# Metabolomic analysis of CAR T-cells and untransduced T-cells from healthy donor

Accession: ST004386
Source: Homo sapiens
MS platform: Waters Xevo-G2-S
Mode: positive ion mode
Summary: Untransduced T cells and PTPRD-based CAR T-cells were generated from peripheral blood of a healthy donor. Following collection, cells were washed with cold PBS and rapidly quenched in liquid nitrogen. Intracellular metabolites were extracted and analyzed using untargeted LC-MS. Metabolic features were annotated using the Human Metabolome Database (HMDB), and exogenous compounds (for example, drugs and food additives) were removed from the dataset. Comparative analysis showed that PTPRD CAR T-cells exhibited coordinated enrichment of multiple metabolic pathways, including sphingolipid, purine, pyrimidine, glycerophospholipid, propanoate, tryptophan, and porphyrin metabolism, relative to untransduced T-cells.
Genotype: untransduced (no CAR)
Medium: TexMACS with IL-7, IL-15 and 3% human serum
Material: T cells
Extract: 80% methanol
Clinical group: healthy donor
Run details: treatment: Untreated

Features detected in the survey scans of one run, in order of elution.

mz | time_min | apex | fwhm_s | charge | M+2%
382.347 | 14.15 | 3.8e4 | 5 | 1 | -
547.388 | 14.17 | 8.8e4 | 8 | 1 | -
358.397 | 14.17 | 5.6e4 | 4 | 1 | -
545.379 | 14.17 | 3.4e4 | 9 | 1 | -
318.266 | 14.18 | 6.6e4 | 5 | 1 | -
527.305 | 14.20 | 2.0e5 | 4 | 1 | -
372.167 | 14.20 | 9.2e4 | 6 | - | -
365.063 | 14.20 | 9.0e4 | 6 | 1 | -
411.064 | 14.20 | 6.4e4 | 6 | - | -
452.409 | 14.20 | 6.3e4 | 6 | 1 | -
490.350 | 14.20 | 6.1e4 | 4 | - | -
203.545 | 14.20 | 6.0e4 | 6 | - | -
224.059 | 14.20 | 4.2e4 | 6 | - | -
264.151 | 14.20 | 3.2e4 | 4 | - | -
591.393 | 14.20 | 2.9e4 | 7 | - | -
209.170 | 14.22 | 6.6e4 | 4 | - | -
291.218 | 14.22 | 5.3e4 | 6 | - | -
572.497 | 14.22 | 4.7e4 | 4 | 1 | -
443.263 | 14.24 | 2.4e5 | 5 | 1 | 5
457.350 | 14.24 | 3.7e4 | 11 | 1 | -
553.250 | 14.26 | 9.5e4 | 5 | - | -
112.021 | 14.26 | 3.2e4 | 185 | - | -
528.418 | 14.28 | 1.1e5 | 4 | 1 | -
316.249 | 14.28 | 7.6e4 | 6 | 1 | -
549.350 | 14.28 | 6.2e4 | 4 | - | -
461.346 | 14.28 | 2.7e4 | 5 | - | -
369.414 | 14.30 | 1.6e5 | 10 | 1 | 4
477.324 | 14.30 | 2.7e4 | 4 | - | -
395.395 | 14.32 | 1.6e5 | 6 | 1 | -
417.379 | 14.32 | 1.6e5 | 6 | 1 | -
433.355 | 14.32 | 2.9e4 | 5 | - | -
324.352 | 14.33 | 3.5e4 | 9 | 1 | -
385.410 | 14.35 | 6.9e4 | 6 | 1 | -
309.207 | 14.35 | 3.6e4 | 4 | - | -
499.337 | 14.35 | 3.6e4 | 4 | 2 | -
505.378 | 14.35 | 3.3e4 | 6 | - | -
572.449 | 14.37 | 2.0e5 | 5 | 1 | -
593.380 | 14.37 | 1.1e5 | 5 | 1 | -
555.418 | 14.37 | 5.3e4 | 4 | - | -
619.457 | 14.37 | 4.3e4 | 11 | 1 | -
521.354 | 14.38 | 5.2e4 | 5 | 2 | -
431.358 | 14.38 | 5.1e4 | 4 | - | -
518.874 | 14.38 | 2.8e4 | 5 | 2 | -
235.188 | 14.40 | 1.9e5 | 5 | 1 | -
616.480 | 14.42 | 2.1e5 | 4 | 1 | -
637.411 | 14.42 | 1.1e5 | 4 | 1 | 16
371.357 | 14.42 | 1.1e5 | 5 | 1 | -
430.425 | 14.42 | 1.0e5 | 4 | 1 | -
268.285 | 14.42 | 5.5e4 | 5 | 1 | -
283.207 | 14.42 | 5.1e4 | 4 | - | -
312.387 | 14.42 | 4.3e4 | 11 | 1 | -
597.407 | 14.44 | 4.5e4 | 4 | - | -
543.367 | 14.44 | 4.4e4 | 4 | 2 | -
549.405 | 14.44 | 3.2e4 | 5 | - | -
316.249 | 14.45 | 4.8e4 | 5 | - | -
301.164 | 14.45 | 4.2e4 | 6 | - | -
323.148 | 14.45 | 3.2e4 | 4 | - | -
163.052 | 14.45 | 2.7e4 | 7 | - | -
204.154 | 14.47 | 9.0e4 | 4 | 1 | -
337.262 | 14.47 | 8.9e4 | 5 | 1 | -
219.191 | 14.47 | 6.0e4 | 4 | - | -
415.336 | 14.47 | 5.0e4 | 17 | - | -
565.383 | 14.47 | 4.6e4 | 4 | 2 | -
354.291 | 14.47 | 3.5e4 | 4 | - | -
660.509 | 14.49 | 1.5e5 | 4 | 1 | -
681.440 | 14.49 | 7.9e4 | 5 | 1 | -
591.429 | 14.49 | 4.7e4 | 12 | 1 | 57
688.541 | 14.49 | 4.2e4 | 4 | 1 | -
643.480 | 14.49 | 3.3e4 | 4 | - | -
200.217 | 14.50 | 2.1e5 | 5 | 1 | -
431.358 | 14.50 | 5.2e4 | 4 | - | -
300.314 | 14.50 | 3.0e4 | 5 | - | -
453.406 | 14.54 | 2.5e5 | 4 | 1 | -
428.409 | 14.54 | 1.9e5 | 4 | 1 | -
507.419 | 14.54 | 1.6e5 | 4 | 1 | -
704.540 | 14.54 | 9.0e4 | 4 | 1 | 12
725.471 | 14.54 | 4.9e4 | 4 | 1 | -
249.204 | 14.54 | 3.9e4 | 4 | - | -
609.411 | 14.54 | 2.7e4 | 7 | - | -
365.166 | 14.56 | 9.8e4 | 3 | - | -
459.365 | 14.56 | 5.4e4 | 23 | 1 | -
327.239 | 14.57 | 8.9e4 | 4 | - | -
173.092 | 14.57 | 3.1e4 | 135 | - | -
753.525 | 14.59 | 1.4e5 | 4 | - | -
280.286 | 14.59 | 1.2e5 | 5 | 1 | -
316.249 | 14.59 | 6.6e4 | 5 | - | -
748.569 | 14.59 | 5.3e4 | 4 | - | -
331.232 | 14.59 | 3.0e4 | 4 | - | -
570.516 | 14.59 | 2.9e4 | 5 | 1 | -
769.501 | 14.59 | 2.9e4 | 4 | - | -
263.257 | 14.59 | 2.7e4 | 5 | - | -
398.320 | 14.61 | 5.8e4 | 4 | - | -
289.149 | 14.61 | 3.8e4 | 187 | - | -
797.557 | 14.62 | 6.1e4 | 4 | 1 | -
503.394 | 14.62 | 5.0e4 | 22 | - | -
359.250 | 14.62 | 3.8e4 | 4 | - | -
792.599 | 14.62 | 2.8e4 | 4 | - | -
277.202 | 14.68 | 1.8e5 | 4 | 1 | -
435.247 | 14.68 | 1.3e5 | 5 | - | -
454.426 | 14.68 | 6.4e4 | 4 | 1 | -
451.222 | 14.68 | 5.6e4 | 5 | - | -
547.423 | 14.68 | 4.6e4 | 20 | 1 | -
178.594 | 14.68 | 3.6e4 | 4 | - | -
392.347 | 14.68 | 3.4e4 | 6 | - | -
841.587 | 14.68 | 2.8e4 | 4 | - | -
371.270 | 14.69 | 2.1e5 | 4 | 1 | -
498.194 | 14.69 | 3.6e4 | 3 | - | -
221.172 | 14.73 | 3.3e4 | 4 | - | -
267.192 | 14.73 | 2.8e4 | 8 | - | -
591.452 | 14.74 | 3.5e4 | 21 | 1 | -
385.322 | 14.76 | 2.9e4 | 26 | 1 | -
428.444 | 14.78 | 7.7e4 | 6 | 1 | -
623.355 | 14.78 | 4.6e4 | 3 | - | -
415.300 | 14.80 | 2.4e5 | 4 | 1 | -
381.140 | 14.80 | 6.2e4 | 8 | 1 | 11
163.088 | 14.80 | 2.7e4 | 8 | - | -
540.471 | 14.81 | 1.5e5 | 4 | 1 | 10
296.282 | 14.81 | 1.1e5 | 5 | - | -
334.241 | 14.81 | 6.0e4 | 4 | - | -
587.388 | 14.81 | 3.1e4 | 7 | - | -
341.121 | 14.83 | 1.1e5 | 4 | 1 | -
315.221 | 14.83 | 9.9e4 | 4 | - | -
363.105 | 14.83 | 9.0e4 | 4 | - | -
288.222 | 14.83 | 5.8e4 | 22 | 1 | -
358.397 | 14.83 | 5.5e4 | 5 | 1 | -
455.196 | 14.83 | 5.0e4 | 4 | - | -
433.218 | 14.83 | 4.0e4 | 45 | - | -
471.172 | 14.83 | 3.5e4 | 3 | - | -
635.478 | 14.83 | 2.9e4 | 17 | - | -
280.286 | 14.85 | 1.7e5 | 7 | 1 | -
498.194 | 14.85 | 4.8e4 | 4 | - | -
482.218 | 14.85 | 4.2e4 | 4 | - | -
429.351 | 14.85 | 3.9e4 | 20 | - | -
263.257 | 14.85 | 3.7e4 | 7 | - | -
605.437 | 14.86 | 8.6e4 | 8 | 1 | -
454.376 | 14.86 | 3.1e4 | 5 | - | -
710.467 | 14.86 | 3.0e4 | 11 | 2 | -
631.418 | 14.88 | 5.9e4 | 6 | 1 | 11
207.190 | 14.92 | 9.3e4 | 4 | 1 | -
306.265 | 14.92 | 4.1e4 | 4 | - | -
291.216 | 14.92 | 3.7e4 | 4 | - | -
473.382 | 14.92 | 3.6e4 | 16 | 1 | -
500.318 | 14.93 | 1.2e5 | 4 | 1 | -
675.448 | 14.93 | 9.5e4 | 5 | 1 | -
498.406 | 14.93 | 5.9e4 | 4 | - | -
445.372 | 14.93 | 5.8e4 | 7 | 1 | -
519.338 | 14.93 | 4.0e4 | 3 | - | -
522.302 | 14.93 | 3.8e4 | 4 | 1 | -
205.102 | 14.95 | 2.8e4 | 5 | - | -
431.331 | 14.97 | 4.8e4 | 6 | - | -
542.435 | 14.98 | 1.8e5 | 5 | 1 | -
719.478 | 14.98 | 1.4e5 | 5 | 1 | -
563.367 | 14.98 | 1.1e5 | 4 | - | -
226.235 | 15.01 | 1.1e5 | 5 | - | -
421.249 | 15.01 | 5.6e4 | 51 | - | -
677.492 | 15.01 | 3.6e4 | 12 | 1 | -
296.282 | 15.03 | 2.3e5 | 9 | - | -
334.241 | 15.03 | 1.8e5 | 6 | 1 | -
763.508 | 15.03 | 1.6e5 | 6 | 1 | 13
679.515 | 15.03 | 9.7e4 | 11 | 1 | 14
279.254 | 15.03 | 4.9e4 | 6 | - | -
336.275 | 15.03 | 4.6e4 | 8 | - | -
443.241 | 15.03 | 4.4e4 | 26 | 1 | -
468.346 | 15.03 | 3.7e4 | 4 | - | -
779.483 | 15.03 | 3.0e4 | 6 | - | -
293.232 | 15.03 | 2.9e4 | 9 | - | -
607.396 | 15.05 | 2.2e5 | 4 | 1 | 18
569.436 | 15.05 | 8.9e4 | 4 | - | -
475.363 | 15.05 | 6.7e4 | 5 | - | -
395.271 | 15.05 | 4.0e4 | 4 | - | -
341.293 | 15.05 | 3.1e4 | 43 | 1 | -
807.537 | 15.08 | 1.8e5 | 4 | 1 | 13
328.582 | 15.08 | 4.6e4 | 4 | - | -
823.513 | 15.08 | 3.7e4 | 4 | - | -
802.581 | 15.08 | 3.4e4 | 4 | - | -
194.131 | 15.08 | 3.3e4 | 5 | - | -
651.426 | 15.10 | 2.4e5 | 4 | 1 | 16
658.528 | 15.10 | 1.4e5 | 6 | 1 | 9
613.466 | 15.10 | 9.1e4 | 4 | - | -
851.567 | 15.12 | 1.6e5 | 5 | 1 | 14
437.270 | 15.12 | 8.9e4 | 22 | 1 | -
519.392 | 15.12 | 7.2e4 | 5 | - | -
463.303 | 15.12 | 5.3e4 | 4 | - | -
867.543 | 15.12 | 3.6e4 | 5 | - | -
846.612 | 15.12 | 3.4e4 | 5 | - | -
514.436 | 15.12 | 2.7e4 | 5 | - | -
695.456 | 15.13 | 2.2e5 | 4 | 1 | -
702.557 | 15.13 | 1.1e5 | 6 | - | -
657.497 | 15.13 | 7.3e4 | 3 | - | -
426.316 | 15.13 | 4.2e4 | 4 | - | -
291.252 | 15.13 | 3.6e4 | 5 | - | -
372.414 | 15.13 | 3.4e4 | 5 | - | -
649.474 | 15.13 | 3.4e4 | 12 | - | -
163.051 | 15.15 | 1.7e5 | 4 | 1 | -
149.035 | 15.15 | 1.7e5 | 4 | 1 | -
205.102 | 15.15 | 1.5e5 | 4 | 1 | -
363.140 | 15.15 | 1.3e5 | 4 | - | -
895.597 | 15.15 | 1.3e5 | 5 | 1 | 16
317.140 | 15.15 | 1.2e5 | 5 | 1 | -
279.181 | 15.15 | 9.3e4 | 5 | 1 | -
